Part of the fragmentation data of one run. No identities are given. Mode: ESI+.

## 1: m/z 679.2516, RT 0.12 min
366.1384:25% 365.1358:100% 338.1062:10% 337.1033:51%

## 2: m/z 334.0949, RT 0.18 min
197.0079:4% 150.0622:8% 149.0595:100% 105.0338:27%

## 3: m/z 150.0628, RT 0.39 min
106.0651:3% 106.0382:6% 105.0353:100% 95.0499:18% 77.0387:14%

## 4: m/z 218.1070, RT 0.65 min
218.1062:51% 216.1334:32% 215.0234:100% 197.0136:55% 179.0006:56% 160.9895:44% 148.9851:19% 105.0345:39%

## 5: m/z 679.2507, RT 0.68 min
367.1427:3% 366.1381:18% 365.1353:100% 338.1087:10% 337.1049:55%

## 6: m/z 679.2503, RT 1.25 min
366.1384:21% 365.1338:100% 338.1084:13% 337.1034:55%

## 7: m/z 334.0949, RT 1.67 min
215.0195:5% 150.0645:5% 149.0586:100% 106.0352:3% 105.0334:26%

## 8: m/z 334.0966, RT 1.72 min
215.0209:4% 197.0103:4% 150.0624:11% 149.0583:100% 105.0328:29%

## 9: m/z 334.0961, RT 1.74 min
150.0615:9% 149.0587:100% 105.0324:28%

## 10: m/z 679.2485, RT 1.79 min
367.1406:3% 366.1373:24% 365.1345:100% 338.1053:11% 337.1031:46%

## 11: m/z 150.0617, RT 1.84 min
106.0349:14% 105.0351:100% 95.0490:35% 95.0302:5% 77.0396:19%

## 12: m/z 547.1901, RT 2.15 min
338.1062:20% 337.1025:100% 233.0762:14%

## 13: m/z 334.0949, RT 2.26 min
150.0624:8% 149.0584:100% 105.0331:23%

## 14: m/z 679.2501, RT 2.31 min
366.1366:21% 365.1343:100% 338.1062:10% 337.1029:52%

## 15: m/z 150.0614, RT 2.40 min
106.0444:5% 105.0353:100% 95.0490:35% 77.0387:19%

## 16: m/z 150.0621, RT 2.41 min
150.0606:4% 106.0389:7% 105.0352:100% 105.0068:5% 95.0483:32% 77.0387:17%

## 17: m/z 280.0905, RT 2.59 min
280.0914:3% 214.1146:4% 213.1119:22% 206.0381:3% 205.0449:7% 204.0423:71% 186.0318:16% 157.0129:5% 156.0102:51% 125.0886:9% 124.0859:100% 123.0775:4% 122.0701:9% 120.0558:3% 110.0596:6% 109.0472:4% 108.0437:54% 92.0493:29%

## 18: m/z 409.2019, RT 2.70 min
409.2012:100% 407.1837:5% 392.1957:17% 391.1915:97%

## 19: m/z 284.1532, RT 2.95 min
284.1559:38% 282.1387:25% 266.1460:28% 265.1375:100% 215.0234:20% 151.0729:15% 135.0773:21% 125.0567:16%

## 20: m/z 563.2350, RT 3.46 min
563.2302:8% 365.1357:10% 337.1038:22% 323.1473:6% 321.1678:8% 321.1261:12% 320.1102:16% 319.1054:100% 307.1477:8% 305.1310:6% 303.0995:5% 302.1017:8% 301.0942:48% 292.1236:5% 291.1191:11% 285.1310:5% 268.1580:6% 267.1552:44% 263.0771:23% 249.0691:6% 247.0927:22% 245.0680:21%

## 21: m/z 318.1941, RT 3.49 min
261.0376:10% 240.0779:10% 231.0767:8% 229.0716:9% 181.0493:6% 167.0703:18% 167.0331:38% 165.0188:8% 163.1087:8% 151.0659:7% 150.0614:93% 149.0585:100% 147.0441:6% 139.1091:8% 133.0853:6% 123.0795:9% 121.0984:9% 107.0848:7% 106.0353:20% 105.0337:36% 99.0434:7% 89.0588:7%

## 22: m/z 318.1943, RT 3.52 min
245.1333:8% 245.0673:8% 181.1173:6% 167.0338:29% 165.0185:6% 163.1099:15% 151.0674:11% 150.0617:71% 149.0581:100% 147.0444:8% 145.0987:7% 139.1101:9% 139.0751:7% 135.1159:11% 123.0820:6% 121.1016:19% 119.0453:5% 107.0843:6% 106.0360:23% 105.0330:36% 99.0452:9% 95.0862:6%

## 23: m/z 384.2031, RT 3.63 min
384.2042:100% 382.1964:23% 381.6933:28% 381.2185:18% 365.1888:11% 267.1151:12% 263.0767:12% 262.1286:8% 251.0798:13% 247.0842:9% 225.1447:12% 177.0046:9% 170.0585:8% 149.0576:9% 133.0874:10% 123.0774:10% 107.0486:19% 89.0595:15%

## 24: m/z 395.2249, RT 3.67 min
393.1873:47% 377.1890:12% 375.1988:10% 331.1700:11% 287.1422:9% 285.0654:12% 245.1280:11% 243.1129:13% 235.0895:10% 221.1327:13% 211.0959:11% 177.1103:49% 155.0705:12% 149.0605:11% 144.0760:10% 133.0844:89% 133.0570:9% 105.0353:12% 102.0650:14% 89.0586:100%

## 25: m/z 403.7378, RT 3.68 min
389.0890:30% 381.6964:22% 381.1970:24% 371.0763:32% 297.0963:21% 296.0981:31% 285.0625:63% 277.0943:27% 267.0490:50% 251.0780:43% 233.0729:23% 218.0952:22% 215.0215:52% 207.0517:20% 197.0107:28% 181.0480:22% 178.9991:18% 149.0603:35% 145.0161:24% 133.0878:26% 105.0327:100% 89.0610:30%

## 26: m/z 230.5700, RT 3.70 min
216.0240:9% 215.0208:100% 198.0141:6% 197.0106:65% 181.0361:3% 180.0044:4% 178.9996:38% 163.0260:9% 160.9902:14% 150.0620:8% 149.0587:44% 145.0157:3% 119.0007:4% 116.9996:4% 106.0368:10% 105.0335:80% 95.0491:9% 77.0393:4% 56.9677:3%

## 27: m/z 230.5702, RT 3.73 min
216.0237:10% 215.0207:100% 198.0141:8% 197.0105:63% 181.0384:4% 180.0027:4% 179.0005:36% 163.0265:7% 160.9898:16% 150.0623:4% 149.0586:43% 145.0148:3% 119.0000:4% 106.0369:10% 105.0332:80% 100.9909:3% 95.0489:9% 77.0388:4%

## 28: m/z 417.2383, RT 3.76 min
247.0826:24% 233.0766:13% 229.0736:12% 215.0187:3% 211.0958:24% 211.0642:6% 205.0816:3% 181.0454:4% 177.1064:5% 167.0699:7% 150.0620:4% 149.0586:100% 105.0337:31% 89.0599:3%

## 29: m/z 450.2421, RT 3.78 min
450.2425:100% 448.2349:4% 447.7365:18% 447.2332:27% 426.2215:2% 425.2186:3% 301.0937:2% 285.0598:2% 277.0964:2% 262.1246:2% 240.1132:3% 233.0759:4% 230.0706:4% 223.0573:2% 218.0993:3% 196.0854:3% 177.1128:4% 166.0904:2% 149.0582:6% 133.0858:8% 105.0352:4% 89.0598:7%

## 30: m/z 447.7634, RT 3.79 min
445.2351:6% 425.2204:10% 278.0945:6% 277.0985:11% 259.1108:7% 251.0797:9% 239.1113:6% 235.0811:62% 234.0805:90% 233.0770:100% 225.0649:6% 218.0997:5% 181.0441:6% 177.1121:12% 166.0912:6% 153.0915:6% 149.0580:34% 144.0730:10% 133.0840:25% 123.0425:6% 105.0327:12% 89.0593:13%

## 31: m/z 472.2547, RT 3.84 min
472.2536:100% 470.2483:4% 469.7482:11% 469.2471:26% 447.2321:1% 301.0924:2% 277.0951:2% 265.1403:3% 263.1217:4% 263.0880:3% 262.1198:2% 261.1070:6% 251.0771:2% 234.0776:2% 233.0752:7% 218.0966:2% 177.1116:2% 166.0886:2% 149.0575:2% 144.0757:2% 133.0846:10% 89.0599:3%

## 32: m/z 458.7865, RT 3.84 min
457.2308:7% 303.1208:6% 303.0758:5% 301.0913:6% 285.0695:6% 257.0743:5% 251.1609:9% 249.1440:28% 247.0815:11% 245.0621:5% 235.0910:5% 234.0815:10% 233.0779:100% 229.0722:9% 177.1107:18% 155.0994:5% 149.0575:12% 144.0780:9% 133.0848:43% 124.0807:12% 111.0756:8% 89.0595:21%

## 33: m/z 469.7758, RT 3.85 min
468.2615:28% 468.2240:21% 467.2597:100% 449.2422:24% 447.7419:10% 447.2305:14% 301.0912:12% 293.1401:10% 277.0963:16% 267.1171:10% 263.1121:20% 261.1051:30% 249.1179:10% 233.0759:27% 218.0995:15% 177.1094:42% 144.0739:30% 134.0885:12% 133.0850:92% 102.0674:21% 89.0579:38% 73.0295:11%

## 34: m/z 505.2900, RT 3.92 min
503.2181:9% 347.1677:5% 295.1442:7% 293.1321:7% 277.1042:8% 247.0755:6% 221.1373:12% 181.0472:7% 178.1127:7% 177.1126:41% 175.1013:6% 163.0763:6% 155.0973:7% 153.0879:5% 144.0764:17% 134.0888:7% 133.0847:100% 131.0659:5% 124.0802:12% 102.0662:22% 89.0593:68% 80.0534:11%

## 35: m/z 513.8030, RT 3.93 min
511.2798:12% 511.2466:9% 337.0946:8% 307.1577:9% 305.1347:63% 303.1254:12% 293.1388:10% 259.0859:8% 251.0780:8% 233.0758:29% 221.1388:12% 210.1170:11% 207.0588:9% 199.0952:9% 193.1586:13% 188.1043:11% 177.1104:65% 166.0887:36% 144.0767:35% 133.0849:100% 124.0802:11% 89.0603:59%

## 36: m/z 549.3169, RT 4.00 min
365.1314:5% 339.1070:3% 338.1063:21% 337.1031:100% 233.0762:14% 177.1113:9% 144.0758:3% 133.0855:21% 124.0800:3% 102.0665:4% 89.0599:12%

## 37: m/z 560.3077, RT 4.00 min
560.3081:100% 558.3027:2% 557.8002:6% 557.2996:10% 351.2136:1% 351.1734:1% 349.1624:2% 347.1447:1% 338.1073:1% 337.1030:10% 277.0921:1% 249.1451:1% 233.0768:1% 188.1034:2% 181.0474:1% 177.1120:3% 166.0892:1% 149.0593:1% 144.0759:4% 134.0898:1% 133.0843:6% 89.0598:3%

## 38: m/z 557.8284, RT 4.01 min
556.1887:12% 555.2993:10% 555.1898:19% 349.1841:15% 347.1830:9% 337.1048:12% 277.0954:54% 261.1041:8% 259.0804:26% 249.1442:10% 233.0758:14% 221.1409:13% 188.1064:9% 181.0465:12% 177.1123:44% 166.0886:17% 161.0943:8% 149.0589:10% 144.0767:32% 133.0847:100% 102.0651:11% 89.0602:44%

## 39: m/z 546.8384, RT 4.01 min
338.1054:17% 337.1035:100% 335.1794:4% 233.0776:13% 177.1123:5% 133.0854:12% 89.0601:6%

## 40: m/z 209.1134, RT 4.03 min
149.0585:49% 133.1001:3% 105.0330:100% 95.0498:11% 93.0688:4% 77.0388:5%

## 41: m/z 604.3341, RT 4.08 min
604.3334:100% 602.3285:2% 601.8258:5% 601.3244:9% 409.0522:1% 391.1766:2% 365.1357:4% 349.1949:1% 337.1039:3% 291.1554:4% 291.1264:2% 289.1357:1% 285.0630:1% 267.1556:1% 221.1393:2% 181.0469:1% 177.1101:3% 166.0905:3% 144.0748:5% 134.0903:1% 133.0845:8% 89.0600:5%

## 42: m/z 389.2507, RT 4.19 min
389.2498:100% 387.2328:4% 373.1940:4% 337.1046:3% 333.1442:2% 324.0916:2% 306.0889:2% 305.0769:3% 247.0831:2% 245.1390:6% 227.1259:7% 217.0805:8% 215.0230:2% 203.0933:3% 189.1129:3% 171.1003:3% 167.0668:3% 125.0959:5% 111.0791:2% 107.0860:3% 105.0326:2%

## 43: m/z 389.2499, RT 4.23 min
389.2492:100% 387.2732:3% 387.2340:11% 373.1987:4% 342.1703:4% 333.1617:8% 319.0964:3% 305.0844:5% 277.0805:4% 265.1266:3% 247.0797:4% 235.0934:5% 227.1239:8% 217.0770:10% 205.0780:3% 203.1115:3% 195.1002:5% 189.1073:4% 149.0575:5% 131.0878:3% 127.1126:4% 105.0366:3%

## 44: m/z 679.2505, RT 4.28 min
367.2073:3% 366.1377:24% 365.1925:4% 365.1343:100% 363.1823:4% 351.2123:4% 338.1045:10% 337.1024:52% 335.1797:12%

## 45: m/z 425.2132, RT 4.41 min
425.2141:100% 423.2342:32% 423.1957:23% 422.2548:6% 351.2123:8% 263.0878:7% 231.0517:6% 215.0178:7% 209.1142:6% 209.0760:11% 180.9880:11% 153.0894:5% 123.0404:7% 119.0867:6% 111.0821:6%

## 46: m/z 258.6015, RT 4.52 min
233.0333:3% 229.0374:4% 216.0258:6% 215.0216:60% 211.0277:4% 198.0125:3% 197.0113:40% 179.0005:22% 164.0788:5% 163.0746:43% 160.9907:11% 149.0121:3% 133.0162:4% 106.0369:8% 105.0330:100% 77.0404:4%

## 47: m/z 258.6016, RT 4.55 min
233.0315:4% 229.0361:4% 216.0235:6% 215.0211:61% 211.0268:4% 209.0693:4% 198.0157:5% 197.0113:45% 193.0152:4% 178.9999:23% 164.0768:8% 163.0739:45% 160.9901:10% 151.0271:3% 106.0373:8% 105.0333:100% 105.0079:3% 95.0485:7%

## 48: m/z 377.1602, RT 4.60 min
319.0484:4% 314.0990:4% 313.0940:26% 296.0888:6% 295.0836:43% 277.0738:8% 259.1035:4% 258.0997:100% 255.0526:4% 233.0314:4% 216.0250:4% 215.0216:57% 209.0666:9% 206.0871:12% 197.0823:22% 197.0109:35% 191.0582:11% 178.9998:19% 160.9892:7% 154.0733:4% 145.0685:6% 105.0329:16%

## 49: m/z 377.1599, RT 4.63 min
375.1750:4% 314.0966:4% 313.0941:25% 296.0893:6% 295.0836:48% 289.1300:4% 277.0741:6% 259.1026:5% 258.1001:100% 255.0535:4% 237.0433:5% 216.0232:4% 215.0212:65% 209.0666:13% 206.0872:12% 197.0824:21% 197.0112:39% 191.0564:10% 179.0002:24% 160.9902:10% 145.0695:8% 105.0333:17%

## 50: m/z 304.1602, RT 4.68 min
295.0804:9% 287.1148:76% 271.1209:19% 270.1071:8% 269.1043:59% 257.1039:8% 255.0567:8% 253.1109:8% 251.0935:25% 247.0838:20% 231.0901:27% 229.0728:16% 217.0712:8% 216.0302:10% 215.0227:100% 209.0639:9% 197.0117:43% 191.0585:13% 189.0432:14% 178.9992:19% 160.9896:10% 105.0330:22%

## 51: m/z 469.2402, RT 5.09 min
469.2416:82% 467.2343:31% 381.1008:15% 262.1118:20% 261.1084:100% 247.0840:11% 233.1537:12% 233.0750:33% 227.1263:12% 189.1165:9% 185.1318:10% 159.1207:9% 149.0933:15% 139.1123:12% 129.0509:12% 125.0956:16% 123.0786:9% 121.0658:10% 107.0842:11% 97.1010:13%

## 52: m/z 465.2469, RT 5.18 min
465.2425:85% 463.2661:100% 429.2479:12% 353.1830:12% 331.1462:12% 289.1340:12% 277.0639:12% 249.1477:12% 249.1030:15% 247.0836:16% 245.0668:19% 241.1440:13% 233.0775:12% 227.1280:12% 193.0910:12% 153.0875:12% 149.0586:85% 149.0226:28% 133.0990:15% 111.0802:13% 105.0275:19% 95.0846:15%

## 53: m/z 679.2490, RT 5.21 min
677.3835:5% 387.2018:4% 367.1772:4% 367.1375:3% 366.1395:23% 365.2287:3% 365.1927:7% 365.1349:100% 353.0992:26% 351.2131:7% 351.1778:4% 349.1988:7% 338.1070:11% 337.1041:53% 335.1917:3%

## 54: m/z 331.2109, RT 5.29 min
165.0513:6% 150.0629:11% 149.0587:100% 125.0953:9% 121.0284:5% 107.0847:4% 105.0331:29% 97.1013:4% 95.0842:4%

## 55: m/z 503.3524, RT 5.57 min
503.3549:100% 501.3339:12% 501.2797:6% 345.2045:2% 317.1723:2% 281.1548:2% 262.1133:3% 261.1086:8% 241.1434:2% 233.0750:3% 147.0773:2% 131.0828:2% 125.0955:2% 109.1022:2%

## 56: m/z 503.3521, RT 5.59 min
503.3544:100% 501.3358:8% 501.2782:6% 353.1934:2% 267.1547:2% 263.1620:2% 263.1196:1% 262.1115:1% 261.1100:5% 233.0787:2% 177.0882:1% 139.1069:2% 125.0949:3% 107.0860:1%

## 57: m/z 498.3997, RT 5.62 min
496.2845:15% 495.2955:15% 495.2682:13% 381.0920:40% 353.1958:12% 305.1009:15% 261.1091:100% 253.1403:12% 249.1518:12% 233.0762:53% 177.1090:14% 159.1161:11% 151.0717:14% 133.0857:40% 127.1105:10% 125.0960:13% 113.0589:14% 109.0985:16% 97.0991:19% 89.0572:13%

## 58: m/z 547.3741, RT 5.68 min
547.3772:100% 545.3561:21% 544.3309:2% 387.2347:2% 339.1100:2% 338.1087:13% 337.2223:2% 337.1039:48% 335.2173:7% 308.1957:2% 307.1882:2% 307.0945:4% 261.1086:4% 233.0757:10% 227.1273:3% 217.1461:4% 213.1120:2% 189.1084:4% 171.1058:2% 161.1340:2% 153.0919:2% 125.0947:4%

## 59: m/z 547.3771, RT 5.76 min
547.3791:100% 545.3627:25% 544.3283:1% 347.1913:2% 343.1849:1% 339.1103:2% 338.1085:10% 337.2359:3% 337.1041:45% 335.2221:4% 335.1676:2% 261.1078:7% 234.0726:2% 233.0766:10% 227.1258:3% 171.1029:3% 133.0841:2% 125.0975:3%

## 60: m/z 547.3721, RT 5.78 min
547.3771:100% 545.3618:34% 544.3450:2% 407.0596:2% 338.1096:12% 337.2262:3% 337.1037:61% 335.2187:6% 279.1548:2% 261.1075:5% 245.1380:4% 233.0773:15% 227.1282:6% 225.1251:3% 193.1180:3% 165.0908:3% 153.0889:2% 147.1154:2% 135.0807:2% 125.0967:3% 109.1026:3% 97.1029:2%

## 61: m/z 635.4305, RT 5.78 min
635.4336:100% 633.4164:24% 633.3642:13% 633.3221:9% 437.1932:3% 397.2250:2% 381.1250:2% 369.1954:3% 365.1342:5% 363.2084:2% 353.2098:3% 338.1122:2% 337.1025:9% 336.2140:2% 335.2202:3% 323.1815:3% 321.1638:4% 277.2165:2% 227.1280:4% 151.1151:2% 149.0970:2% 89.0596:2%

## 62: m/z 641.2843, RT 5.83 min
641.2841:100% 639.3321:23% 472.1918:11% 471.1898:53% 454.1840:26% 453.1800:90% 415.1685:10% 337.2371:6% 337.1081:11% 335.2149:19% 331.1856:10% 301.0948:17% 295.2257:9% 279.2286:6% 277.2167:6% 263.0789:28% 245.0690:18% 228.1235:7% 227.1267:66% 189.1115:6% 149.0571:8% 125.0959:7%

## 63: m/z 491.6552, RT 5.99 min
476.1102:8% 475.1061:29% 389.0897:8% 371.0801:13% 335.0988:12% 334.0955:100% 285.0637:8% 267.0532:6% 215.0213:9% 197.0117:6% 179.0007:4% 150.0623:5% 149.0590:55% 105.0333:29%

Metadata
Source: Homo sapiens
MS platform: maXis
Preparation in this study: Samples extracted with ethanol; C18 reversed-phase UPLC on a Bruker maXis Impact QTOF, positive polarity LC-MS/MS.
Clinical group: healthy late preterm infant
Method: C18 RP-UPLC maXis Impact positive mode
Material: skin swab
MassIVE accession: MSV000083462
